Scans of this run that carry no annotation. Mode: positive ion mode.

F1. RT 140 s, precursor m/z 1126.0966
top:
188.0701	205.0969
high:
206.1008	921.9976	923.0170
mid:
129.8680	146.0573	188.1051	189.0766	205.1417	206.1292	207.1115	227.0793	249.0639	369.0016	506.4293	713.4961	900.9755	902.4379	922.1478	944.8994	965.6095

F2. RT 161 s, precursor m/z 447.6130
top:
136.0609	152.0565
high:
137.0629	216.0881
mid:
86.1005	95.0229	111.0772	112.0484	122.0100	135.8548	142.9420	153.0578	155.0868	174.0407	185.1101	200.1149	232.0838	332.0694	370.0490	399.7521	435.7030	444.7366

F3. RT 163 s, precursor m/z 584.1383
top:
136.0609
high:
112.0491	152.0556	215.1384	216.0895	332.0751	492.0713
mid:
81.0304	113.0553	115.0892	127.0877	129.1487	137.0669	153.0600	168.0692	237.1417	269.1773	314.0710	345.0569	394.0811	451.0003	582.3095

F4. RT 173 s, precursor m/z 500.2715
top:
129.1016
high:
138.0538	197.1277	222.1258	223.1113	240.1334	268.1251	333.1573	351.1654	369.1768
mid:
86.0972	107.0830	108.0437	147.1145	156.1183	169.0939	186.0862	216.0842	224.1380	258.1202	421.1999	500.2722

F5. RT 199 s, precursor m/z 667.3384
top:
230.1127
high:
231.1133	297.1572	325.1499
mid:
76.9191	134.0099	182.0746	197.0504	232.1198	234.0571	259.1462	320.1275	370.1979	372.1548	416.1400	438.2419	468.2463	473.7207	480.2588	515.1765	531.9962	532.3080

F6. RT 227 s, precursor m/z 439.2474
top:
215.1388
high:
190.1199	210.1328	437.1853
mid:
85.0799	85.9218	130.1084	131.0920	145.0172	179.0937	184.0974	201.1879	206.1009	211.1512	239.1327	265.1422	269.2069	271.0266	311.1717	341.8339	347.1718	396.1479

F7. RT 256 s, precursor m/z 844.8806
top:
843.3750
high:
129.0653	280.1607	824.6122	840.9030	843.1199
mid:
140.0645	342.1208	412.2851	488.2932	489.2926	524.0901	617.6311	742.1597	765.8535	808.1190	833.1450	837.8162	838.3802	839.3531	839.7736	843.2710

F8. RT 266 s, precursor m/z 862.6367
top:
860.8777	861.1326
high:
132.0975	185.1398	253.1905	324.2592	466.3212	604.7647	618.8411	660.2581	721.8514	722.6420	739.1021	759.8625	811.5854	842.8512	850.1789	851.6401	853.4451	860.3707	860.6553	860.9644

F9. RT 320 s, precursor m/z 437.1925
top:
437.1918
mid:
81.0402	86.0969	98.9853	107.0850	114.0933	119.0823	133.0864	140.0831	153.1275	156.0735	177.0933	178.9819	229.0963	239.1418	271.1279	288.1553	321.1669	334.9192	341.2422	351.0089	377.1722

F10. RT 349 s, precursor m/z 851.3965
top:
437.1928
high:
438.1970
mid:
119.0812	129.0539	246.1177	340.7614	365.3035	415.2091	416.2050	433.2461	435.2427	437.2410	439.1951	439.2438	474.2878	523.0844	551.0910	614.7291	624.6455	806.9432	808.0121	812.2995

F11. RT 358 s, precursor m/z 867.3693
top:
453.1677	454.1708
high:
142.9397	398.8189	423.1939	430.8828	437.1966	438.1930	464.9575	612.2527
mid:
101.0728	112.0873	215.1415	313.2017	368.1128	385.1707	489.2967	494.9278	598.0477	604.5403	634.5362	813.0648

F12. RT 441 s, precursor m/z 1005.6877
top:
524.3702
high:
184.0726	482.3258	525.3738
mid:
104.1046	341.3035	342.3029	366.2196	366.3642	464.3170	465.3204	482.3783	483.3253	517.7561	525.3235	525.4438	526.3084	526.3745	527.2771	527.3712	680.6711

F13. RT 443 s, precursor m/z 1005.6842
top:
524.3705
high:
482.3206	525.3711
mid:
104.1059	184.0689	185.0778	324.0806	326.1092	344.2455	364.3507	419.3338	461.2703	478.3575	483.3268	504.3059	518.2044	526.2864	526.3762	546.3907	571.7056	669.2380	820.4731

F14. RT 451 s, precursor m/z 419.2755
top:
419.2763
mid:
91.0522	105.0685	121.0699	122.0979	131.0918	135.1190	137.0414	139.0007	155.0670	184.0714	185.0799	227.1478	235.1269	246.2175	261.2498	264.7118	328.7924	351.1691	360.1925	376.1923	417.2236

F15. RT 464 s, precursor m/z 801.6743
top:
184.0733
high:
264.2683
mid:
185.0734	265.2666	602.5853	620.5931

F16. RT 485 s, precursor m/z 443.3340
top:
443.3347
mid:
83.0840	95.0855	103.0569	111.0836	116.0701	118.0855	125.0701	126.1126	134.0582	135.0497	135.1167	136.0797	140.0667	161.1429	181.0462	219.7905	325.2444	334.2793	397.2999	399.2834	441.3940

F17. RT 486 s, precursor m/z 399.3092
top:
399.3054
high:
165.1622	184.0730	264.2682	296.2973	352.3538
mid:
95.0847	122.0980	124.1138	125.0034	126.0926	135.1145	139.9703	144.1090	173.1347	175.1493	177.1544	192.0462	214.1339	339.2954	345.8442	379.3606

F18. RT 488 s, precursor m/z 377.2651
top:
91.0560	107.0871	121.0633	122.0693	123.1148	134.1065	182.0818	183.0834	184.0757	189.1317	196.0973	233.1305	239.1725	251.1545	294.2781	331.2804	343.2574	362.3044	377.2635
high:
123.0773	274.1903	279.1930

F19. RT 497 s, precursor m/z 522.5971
top:
522.5936
high:
184.0717
mid:
86.0969	104.1070	140.0950	156.0762	164.0783	193.8437	210.1184	230.1537	264.2723	270.3140	282.2473	348.3645	357.1434	379.7363	381.3067	381.3378	414.1761	443.2794	477.3189	520.4285

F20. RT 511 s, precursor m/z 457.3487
top:
457.3500
high:
325.3093
mid:
52.0585	89.0583	95.0858	98.0974	109.1001	118.0877	119.0856	125.0812	137.0507	156.1416	157.1458	173.1504	174.1461	175.1482	180.1780	184.0710	215.0307	313.2650	354.2753	454.4956

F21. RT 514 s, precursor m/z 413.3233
top:
413.3233
high:
85.1001	95.0855	109.1126	112.0410	121.0940	222.2256	298.2798
mid:
103.0388	116.0680	123.1148	124.0939	139.0711	148.0491	170.0984	189.1400	240.2252	264.2698	294.1999	308.3310	330.3045	347.2874

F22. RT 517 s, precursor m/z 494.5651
top:
494.5642
mid:
89.0583	114.1252	139.1038	151.0804	151.1098	155.0125	184.0729	210.1212	213.1663	223.1599	254.1150	254.2608	268.3017	270.3005	276.9159	296.1087	297.1289	315.2347	322.3507	370.9288	447.2681

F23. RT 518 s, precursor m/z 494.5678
top:
494.5655
mid:
121.1035	133.0865	140.0682	151.0512	249.2054	260.1586	275.1920	276.2450	298.1819	303.2214	322.3490	351.1802	361.0684	376.0036	425.3224	435.0771	439.8041	449.3180	475.8261	477.8184	492.5516

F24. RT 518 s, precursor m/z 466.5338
top:
466.5327
mid:
95.0811	97.1194	109.1022	123.1162	140.0659	151.0732	151.8781	167.1427	182.9368	184.0718	193.1966	211.0905	216.9765	217.1961	240.2653	242.2846	254.2800	267.2373	269.3015	307.2290	429.1805

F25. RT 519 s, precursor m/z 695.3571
top:
184.0744	637.3033
high:
359.2684	372.2933	375.2948	393.0932	394.0964	581.2404	638.3133	692.3169
mid:
140.1421	155.1785	159.0780	161.0976	186.0825	211.1166	337.1824	353.2548	369.4055	625.3517	649.4193	659.2875

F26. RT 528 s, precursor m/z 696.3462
top:
581.2409	659.2856
high:
184.0726	637.3039	638.3101
mid:
127.0431	148.0201	185.0802	187.0846	237.2186	293.1780	325.2805	335.2559	357.3163	394.0843	525.1824	538.2874	582.2426	583.2491	639.3160	677.2971	684.5408

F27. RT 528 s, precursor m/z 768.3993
top:
184.0731
mid:
109.1022	128.1005	132.1028	136.0612	137.1297	173.1348	175.1441	185.0747	203.1787	341.3085	451.1866	559.5418	577.5260	586.5248	625.5134	626.5291	627.5305	628.5396	629.5471	765.5363	765.5784

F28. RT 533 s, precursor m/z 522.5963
top:
522.5980
mid:
270.3156
low:
85.1002	105.0686	129.1014	151.0781	156.0911	184.0758	185.0764	209.1124	211.0762	211.1210	244.2504	251.1013	271.3167	290.1702	311.2630	345.7556	383.3357	442.3550	486.9080	504.5262

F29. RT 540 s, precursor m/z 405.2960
top:
110.0699	403.3177	405.2948
high:
105.0727	111.0837	115.0552	115.0723	124.0851	137.0927	146.1037	161.1280	165.1419	182.0883	184.0708	206.1595	213.1578	251.0352	258.2259	264.2700	335.2508	403.2798	403.4005

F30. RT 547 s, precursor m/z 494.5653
top:
494.5647
mid:
85.1066	184.0754	242.2860	270.3157	277.2171	492.5476
low:
109.0710	149.0197	175.0835	207.1238	213.1123	235.1381	254.2863	266.2796	270.2810	273.2792	323.2036	411.9500	412.2244	475.4243	477.3362

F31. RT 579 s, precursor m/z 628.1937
top:
355.0678
high:
223.0618	225.0435	266.9982	281.0536	285.0085	299.0602	356.0704	357.0678	359.0266	371.0971
mid:
83.9669	207.0310	224.0651	267.9970	286.0078	298.0878	300.0650	358.0583	360.0323	372.1048	429.0835

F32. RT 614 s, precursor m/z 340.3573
top:
340.3564
mid:
95.0831	97.0711	110.1124	135.1135	148.9212	151.1515	197.1149	198.2272	284.2958
low:
100.0742	109.1023	174.1039	214.0946	240.2361	256.2588	270.3243	271.3149	280.3039	320.3343	322.0764	338.1725

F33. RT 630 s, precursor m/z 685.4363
top:
685.4310
high:
241.1906	683.5804
mid:
86.0951	122.0826	132.0977	133.1005	148.0854	161.0876	195.1217	223.0948	229.1958	243.1487	255.2287	256.2332	268.2197	307.2639	368.4144	378.2891	464.4093	682.5839	683.5128

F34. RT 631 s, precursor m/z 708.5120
top:
184.0737
high:
495.2635	551.3284	607.3928	608.3945	663.4577
mid:
95.0908	98.9874	185.0736	186.0750	257.2209	274.2301	496.2723	552.3279	563.5472	597.5233	608.3472	609.4029	664.4579	705.5522	706.5362	706.5727

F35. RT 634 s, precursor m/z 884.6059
top:
884.6041
mid:
90.0534	117.0917	132.1067	174.1483	184.0771	219.1206	225.1300	226.1213	227.2035	283.9997	305.2009	307.9958	313.8065	340.7173	412.3089	627.5581	628.5343	784.9099	881.7691	882.6216	882.7339

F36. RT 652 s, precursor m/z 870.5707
top:
207.1225
high:
208.1234
mid:
111.0563	111.1149	124.0893	150.0700	165.1156	166.0961	184.0821	203.1520	204.1140	206.1220	206.1445	209.1046	210.1124	211.1278	211.1717	214.1133	302.6986	564.3002	589.4918	770.5188

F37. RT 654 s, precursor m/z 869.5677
top:
207.1241
high:
165.1127	166.1000	184.0713	208.1100	209.1042
mid:
140.0809	150.0656	163.0995	187.0925	203.1026	203.1295	205.1143	205.1411	206.0439	206.1336	209.1529	264.2626	267.2894	284.2914	577.5378	662.6054

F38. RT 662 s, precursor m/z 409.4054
top:
93.0683	95.0850	96.0898	184.0720	214.2530
high:
105.0686	109.0981	123.1209	125.0947	132.1046	133.0889	152.1184	162.0933	163.1199	217.1113	247.2513	274.1545	305.8371	361.2840	367.3584	407.2011	407.2758

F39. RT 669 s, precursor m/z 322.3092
top:
110.0570	322.3124
high:
111.0633
mid:
97.0529	107.0604	109.0627	123.0861	134.0996	147.0951	149.1369	159.0929	163.1499	173.1294	192.1149	215.1268	234.1301	240.1234	253.0925	263.2423	281.1128	302.2804	304.2293

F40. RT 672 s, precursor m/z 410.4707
top:
410.4688
high:
79.0537	159.0980	242.2833	250.2325	266.0590
mid:
109.1012	111.1192	113.1145	131.1649	132.1010	133.0681	139.1484	153.1274	207.0809	215.2552	240.2671	244.2036	306.9607	309.1971	365.2504	408.2987

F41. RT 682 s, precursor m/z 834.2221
top:
184.0725
high:
185.0774	299.0992	355.0670	356.0689	359.0276	371.1011	429.0850	445.1215	831.6967
mid:
223.0634	227.0491	264.2662	265.2734	297.0865	299.0580	372.1027	430.0916	431.0827	446.1164	447.1171	831.6149

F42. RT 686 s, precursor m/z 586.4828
top:
308.2948	586.4807
high:
307.3091	325.3203
mid:
95.0890	108.0791	202.0858	207.1241	224.1354	235.1903	309.2973	311.3195	312.3001	326.3289	327.3420	344.3418	381.2956	421.2415	583.5981	584.4622	584.5470	584.6078

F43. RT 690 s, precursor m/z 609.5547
top:
249.1878	519.4786	520.4789
high:
101.0725	111.0816	124.0873	152.1159	165.1252	175.1123	193.1415	208.1781	277.1792	284.2975	327.3382	463.4123	517.4583	521.4845	547.4855	563.5659	590.6208	606.4704	607.5648

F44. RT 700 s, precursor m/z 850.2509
top:
355.0708	356.0723	371.0984
high:
147.0687	177.9940	184.0722	221.0847	223.0644	227.1718	228.9790	281.0482	297.0856	299.0575	300.0658	357.0666	358.0642	359.0340	415.0388	429.0883	623.5283	847.6291	848.6486

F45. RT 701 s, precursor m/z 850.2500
top:
355.0688	356.0703	371.1041
high:
149.0425	184.0731	223.0621	224.0647	281.0501	282.0523	285.0068	297.0836	299.0569	341.0170	342.0142	357.0651	359.0275	361.0261	372.1010	429.0871	430.0884	445.1177
mid:
284.0503

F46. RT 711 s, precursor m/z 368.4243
top:
368.4239
high:
101.0729	324.3293
mid:
105.0706	106.0642	124.0895	130.1629	163.1350	184.0759	221.0360	227.0700	240.2653	245.1302	268.2652	278.2176	285.2206	307.1489	309.1658	312.1508	312.2390	333.2736	349.2758

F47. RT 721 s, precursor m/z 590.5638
top:
308.2948
high:
101.0728	307.3108	309.2973	311.3118	321.2097	325.3197	530.4524	531.4377	590.5621
mid:
107.0830	193.0584	247.1697	254.2513	280.2702	310.3133	312.3263	447.3438	463.4156	532.4771	556.5548	588.5238

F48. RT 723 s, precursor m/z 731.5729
top:
184.0742	339.2875
high:
337.2704	338.2780	589.5446
mid:
50.9926	95.0841	97.0978	111.0962	117.1348	124.0882	246.2394	307.2951	340.2916	387.0495	392.2564	392.2913	467.3695	590.5424	591.5253	686.4453	731.5760

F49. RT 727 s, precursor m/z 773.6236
top:
184.0731
mid:
125.1301	162.9623	166.0600	175.1465	177.1701	186.0741	191.1435	220.0970	301.1962	385.2713	387.2854	389.3091	419.2479	432.2784	579.5550	628.5491	630.5704	631.5545	661.5311	730.5026	771.6038

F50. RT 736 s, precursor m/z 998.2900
top:
355.0694	371.1020	429.0901
high:
147.0616	225.0632	281.0522	299.0621	356.0757	357.0702	358.0697	359.0278	372.0992	373.0917	374.0976	429.1725	430.0916	431.0901	445.1195	446.1166	447.1205	503.1086	504.1047

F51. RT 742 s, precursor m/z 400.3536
top:
400.3571
high:
95.0848	98.9832
mid:
86.0968	124.0826	127.1302	130.1559	151.1487	159.1229	161.1327	173.1136	189.1288	202.1205	213.0935	232.1684	258.1774	260.1326	275.2477	301.2029	312.2979	357.3307	380.3024

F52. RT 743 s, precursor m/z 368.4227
top:
368.4243
mid:
79.0518	83.0839	85.0963	90.0609	109.1103	134.0604	135.1158	154.1227	170.1964	180.1217	197.1116	206.1234	213.1187	220.1086	248.0859	267.1719	268.9749	324.3246	327.1756	330.2172	337.3241

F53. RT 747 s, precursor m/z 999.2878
top:
355.0693	371.1005	429.0884
high:
223.0633	299.0592	356.0697	358.0652	359.0300	372.1033	373.0956	430.0845	431.0889	445.1167	446.1171	447.1182	503.1052	504.1071	505.0974
mid:
285.0105	357.0631	360.0296	415.0358

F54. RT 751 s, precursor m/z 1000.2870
top:
299.0601	355.0709	371.1017	372.0976	429.0893	430.0866	445.1203
high:
223.0611	239.0923	281.0482	297.0826	298.0834	356.0653	373.1004	415.0432	446.1210	447.1154	503.1060	504.1136
mid:
343.0103	359.0312	505.1127

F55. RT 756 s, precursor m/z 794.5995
top:
184.0738
high:
117.0900	339.2997	605.5510	790.5546
mid:
95.0867	124.9987	145.1007	164.0092	207.1405	269.1020	286.3019	300.0618	337.2765	353.2875	508.5334	655.5585	736.5338	754.5341	790.4540	791.5402	791.6626

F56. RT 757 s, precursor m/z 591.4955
top:
264.2675
high:
252.2671	282.2817	589.5596	591.4905
mid:
81.0707	109.0980	114.0955	125.0835	134.0882	180.0126	233.2308	236.2384	264.2141	265.2729	282.3141	284.2981	292.2968	444.3346	457.4487	529.4571	576.6161

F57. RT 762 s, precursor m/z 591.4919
top:
264.2691	282.2777
high:
265.2721	591.4921
mid:
107.0501	124.1027	137.0437	149.1055	199.1012	205.1973	215.0832	252.2715	283.2868	308.2858	310.3060	313.2686	433.3001	531.4582	533.4510	576.5493	589.3943	589.4465

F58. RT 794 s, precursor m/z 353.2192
top:
148.0865	230.1387
high:
124.0839	149.0886	172.0821	213.1133	231.1353
mid:
95.0868	106.0529	107.0583	153.1250	187.1087	227.0100	229.0301	229.1505	232.1301	254.1353	262.2596	268.0242	272.1557	281.1728	351.3070

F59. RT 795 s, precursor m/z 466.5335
top:
466.5327
high:
184.0711
mid:
121.0963	147.1144	149.0447	160.9260	198.0535	236.0836	258.0049	264.2754	268.1739	271.1214	271.9796	273.2103	277.9820	283.0424	319.1609	341.1908	365.6606	366.1626	378.1959	450.2621

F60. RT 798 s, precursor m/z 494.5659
top:
494.5683
high:
184.0718	250.1539
mid:
128.9568	162.0704	163.1527	169.0422	197.0757	239.1235	250.8586	259.0952	268.3042	271.3277	280.3335	284.1506	308.9176	336.1683	426.2657	462.0474	464.2848	477.8244	492.5427

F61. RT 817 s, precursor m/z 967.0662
top:
922.0097
high:
923.0092
mid:
246.8585	247.8766	249.8962	264.2626	335.0067	375.0059	395.4795	487.7766	524.7908	672.7598	690.8427	710.8817	754.2244	771.5245	783.0513	793.2973	831.9344	887.8918	895.9061	920.0563

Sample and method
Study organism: Pseudomonas aeruginosa group
Instrument: maXis
Sample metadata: material: sputum culture in artificial CF medium; health: cystic fibrosis; setting: pH 8.5
Data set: WinCF pH Experiments
Accession: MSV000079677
